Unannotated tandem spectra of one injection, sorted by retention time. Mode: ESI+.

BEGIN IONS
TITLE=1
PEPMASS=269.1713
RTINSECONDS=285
269.171 100
223.134 44
132.985 25
200.944 25
250.973 24
251.200 24
228.962 23
234.180 23
105.071 22
155.143 22
227.061 22
267.158 22
235.168 21
240.040 21
172.922 20
213.101 20
139.152 20
236.095 19
END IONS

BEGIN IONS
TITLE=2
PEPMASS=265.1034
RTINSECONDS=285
207.102 100
247.098 97
233.042 94
212.915 79
219.146 79
239.041 76
246.069 74
107.087 68
262.908 68
230.915 62
113.062 59
END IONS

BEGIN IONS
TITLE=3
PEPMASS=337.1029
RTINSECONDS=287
337.104 100
240.055 18
194.167 16
309.157 15
335.218 15
290.907 14
183.118 13
291.887 13
293.898 13
256.062 12
261.106 12
335.149 11
212.096 10
222.074 9
335.178 9
251.064 8
290.124 8
285.189 7
END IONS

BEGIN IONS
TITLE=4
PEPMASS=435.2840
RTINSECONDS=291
435.285 100
405.761 22
391.164 19
121.100 16
249.137 16
140.051 15
199.164 15
386.182 15
396.988 15
122.038 14
175.099 14
145.044 13
237.099 13
374.103 13
370.963 12
388.848 12
392.769 12
249.103 11
END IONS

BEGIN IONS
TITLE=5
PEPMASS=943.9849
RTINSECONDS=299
943.989 100
506.156 28
611.044 28
839.618 28
519.260 27
907.428 27
612.798 26
721.943 26
647.372 25
243.045 24
426.165 24
820.507 24
798.168 23
803.104 23
498.995 22
815.290 22
313.243 22
702.518 22
END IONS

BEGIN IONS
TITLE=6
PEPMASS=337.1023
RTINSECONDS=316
337.104 100
335.217 19
324.380 11
175.150 10
321.178 10
239.060 9
135.118 9
291.075 8
225.907 8
329.204 8
254.878 7
272.885 7
335.069 7
253.136 7
335.160 7
333.078 6
282.874 5
END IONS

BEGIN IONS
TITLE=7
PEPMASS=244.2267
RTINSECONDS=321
244.224 100
227.198 21
109.101 18
186.133 16
172.142 15
179.181 14
189.169 13
131.967 12
226.209 12
241.932 11
END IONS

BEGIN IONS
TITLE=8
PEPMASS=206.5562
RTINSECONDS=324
105.034 100
160.989 30
197.010 23
106.041 17
195.043 17
104.960 14
188.966 14
77.040 13
197.089 12
179.008 12
180.000 11
204.061 10
105.007 9
105.075 8
162.080 6
108.041 3
END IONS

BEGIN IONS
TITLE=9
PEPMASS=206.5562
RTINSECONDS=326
105.034 100
197.013 52
195.044 45
179.003 36
108.053 36
141.097 27
188.977 27
166.974 24
105.054 23
160.990 22
204.056 20
164.986 19
169.114 17
184.003 16
END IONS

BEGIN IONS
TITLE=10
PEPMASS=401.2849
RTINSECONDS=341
401.287 100
375.873 8
357.260 7
370.077 6
151.014 6
305.112 6
387.008 6
123.116 5
301.785 5
384.200 5
343.221 5
383.194 4
386.272 4
227.004 4
272.201 4
384.274 3
385.141 3
221.120 3
END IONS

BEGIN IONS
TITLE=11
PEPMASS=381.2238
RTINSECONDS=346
381.224 100
281.155 23
369.201 20
355.850 18
374.357 17
275.097 15
354.184 15
193.123 15
239.146 15
209.041 14
321.031 14
228.968 13
271.932 13
317.260 13
365.285 13
269.095 12
379.298 11
309.167 11
END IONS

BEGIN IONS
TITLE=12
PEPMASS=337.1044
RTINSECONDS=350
337.103 100
321.234 24
239.241 20
271.068 19
335.220 19
335.227 18
236.946 16
335.175 15
215.026 13
131.092 12
224.938 12
END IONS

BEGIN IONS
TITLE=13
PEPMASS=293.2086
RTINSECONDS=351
293.206 100
275.202 30
115.110 27
273.089 21
240.988 19
257.063 15
178.997 12
281.094 12
END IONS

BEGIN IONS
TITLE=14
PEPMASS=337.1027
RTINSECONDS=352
337.104 100
321.245 20
335.218 20
291.173 19
129.064 14
217.151 14
150.019 13
89.060 12
111.078 11
275.202 11
289.175 9
317.079 4
END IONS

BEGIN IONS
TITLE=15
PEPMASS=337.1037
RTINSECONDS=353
337.105 100
195.121 24
109.101 21
191.039 19
321.149 18
335.286 18
335.221 17
326.129 16
154.039 15
281.074 14
305.060 14
320.154 14
261.077 12
326.251 11
322.260 10
335.083 9
END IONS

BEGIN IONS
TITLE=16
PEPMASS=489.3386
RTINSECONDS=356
489.338 100
227.142 17
248.120 16
385.321 16
443.103 15
293.860 14
371.269 14
359.307 13
486.362 13
209.153 13
222.974 13
261.041 13
182.123 12
469.277 12
259.214 12
217.020 11
364.212 10
405.335 10
END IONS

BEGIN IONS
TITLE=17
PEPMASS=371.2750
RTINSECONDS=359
371.275 100
238.149 31
207.171 21
239.115 21
361.219 20
354.116 16
123.120 16
268.267 16
271.128 16
217.084 15
346.175 14
369.303 13
357.154 11
327.183 10
359.892 10
250.793 7
367.274 4
END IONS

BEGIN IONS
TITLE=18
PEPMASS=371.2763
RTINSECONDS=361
371.277 100
155.101 22
311.220 16
326.913 16
349.153 16
268.265 15
356.045 15
187.140 14
268.217 14
95.011 13
94.871 12
214.169 12
307.154 12
279.188 10
353.270 9
254.211 8
346.268 8
END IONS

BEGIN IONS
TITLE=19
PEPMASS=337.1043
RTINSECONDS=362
337.103 100
121.105 26
319.260 25
95.050 22
335.225 22
320.190 21
307.214 18
271.102 16
193.126 13
283.095 11
END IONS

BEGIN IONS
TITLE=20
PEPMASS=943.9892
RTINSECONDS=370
788.812 100
443.221 70
702.820 70
844.971 67
673.332 65
309.200 63
333.012 63
702.212 63
814.859 63
235.147 60
582.725 60
487.154 55
539.272 55
928.147 52
147.116 50
561.043 50
833.680 50
941.007 50
END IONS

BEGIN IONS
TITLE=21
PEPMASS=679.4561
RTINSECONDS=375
679.455 100
133.086 30
353.202 17
634.691 16
281.171 14
331.179 14
481.198 14
484.300 14
500.282 14
606.759 14
439.188 12
659.400 12
413.151 12
438.800 12
671.911 11
676.394 11
411.170 11
489.040 11
END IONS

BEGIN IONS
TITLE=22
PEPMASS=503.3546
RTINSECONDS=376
503.351 100
460.167 20
238.149 17
243.166 16
353.210 16
487.215 16
410.214 15
481.202 15
384.118 14
247.208 14
353.150 14
466.894 13
428.965 12
501.271 11
465.149 10
483.407 10
277.013 9
417.221 9
END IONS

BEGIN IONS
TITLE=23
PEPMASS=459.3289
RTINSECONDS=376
459.327 100
442.188 19
437.190 18
195.121 16
170.079 14
99.032 14
363.313 13
229.103 13
247.089 13
342.145 13
227.127 12
438.189 12
442.328 12
380.342 11
190.033 11
439.175 11
256.218 10
270.106 10
END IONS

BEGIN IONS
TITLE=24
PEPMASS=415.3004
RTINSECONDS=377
415.302 100
403.070 16
403.174 15
164.084 13
308.080 11
325.058 11
399.384 11
413.263 11
365.159 11
388.868 10
249.222 10
277.168 10
369.250 10
263.082 9
395.157 8
149.130 8
261.171 8
233.078 7
END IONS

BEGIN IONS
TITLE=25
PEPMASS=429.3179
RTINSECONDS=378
429.320 100
427.310 15
305.133 10
273.175 10
331.890 10
371.147 10
255.114 8
368.680 8
411.178 8
391.227 8
275.163 7
313.145 7
157.989 7
395.311 7
406.359 7
427.361 7
233.115 7
282.218 7
END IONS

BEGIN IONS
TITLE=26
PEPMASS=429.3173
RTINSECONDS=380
429.316 100
427.314 16
383.198 10
246.004 9
257.240 9
353.027 9
393.322 9
303.181 9
189.158 8
120.029 8
137.097 8
417.144 8
368.875 7
304.970 7
233.942 7
423.948 7
221.037 6
222.974 6
END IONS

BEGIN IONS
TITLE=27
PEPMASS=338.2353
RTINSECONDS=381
316.045 100
233.169 94
271.919 94
297.147 94
338.236 94
329.898 91
307.036 85
316.934 82
319.296 79
195.032 71
316.140 68
253.095 65
227.052 62
319.264 59
243.160 56
283.152 35
336.152 29
163.141 18
END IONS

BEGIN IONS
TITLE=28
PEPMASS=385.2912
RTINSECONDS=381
385.291 100
383.280 33
383.709 16
316.838 15
383.239 13
201.057 11
313.222 11
369.154 7
159.029 7
292.827 7
382.789 7
END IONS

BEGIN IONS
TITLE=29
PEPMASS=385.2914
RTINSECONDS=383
385.291 100
383.271 34
367.901 24
292.769 23
323.871 20
365.841 19
369.156 16
229.055 15
355.212 15
369.319 14
195.032 14
249.074 14
351.192 12
368.298 12
END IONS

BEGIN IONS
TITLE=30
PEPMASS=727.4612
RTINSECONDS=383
727.460 100
573.970 17
432.868 16
723.464 15
592.927 15
367.305 14
477.797 13
373.191 12
421.254 11
437.196 11
653.121 11
273.132 10
690.792 10
189.115 10
347.181 10
401.165 9
447.255 9
501.303 9
END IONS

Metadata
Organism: Homo sapiens
Mass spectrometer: maXis
Preparation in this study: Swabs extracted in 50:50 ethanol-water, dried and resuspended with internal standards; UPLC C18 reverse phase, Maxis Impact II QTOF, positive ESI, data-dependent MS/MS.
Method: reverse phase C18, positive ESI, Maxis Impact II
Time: Week 6
Clinical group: healthy
Material: skin swab, chest
Project: Lululemon clothes study
Tags: clothes, beauty
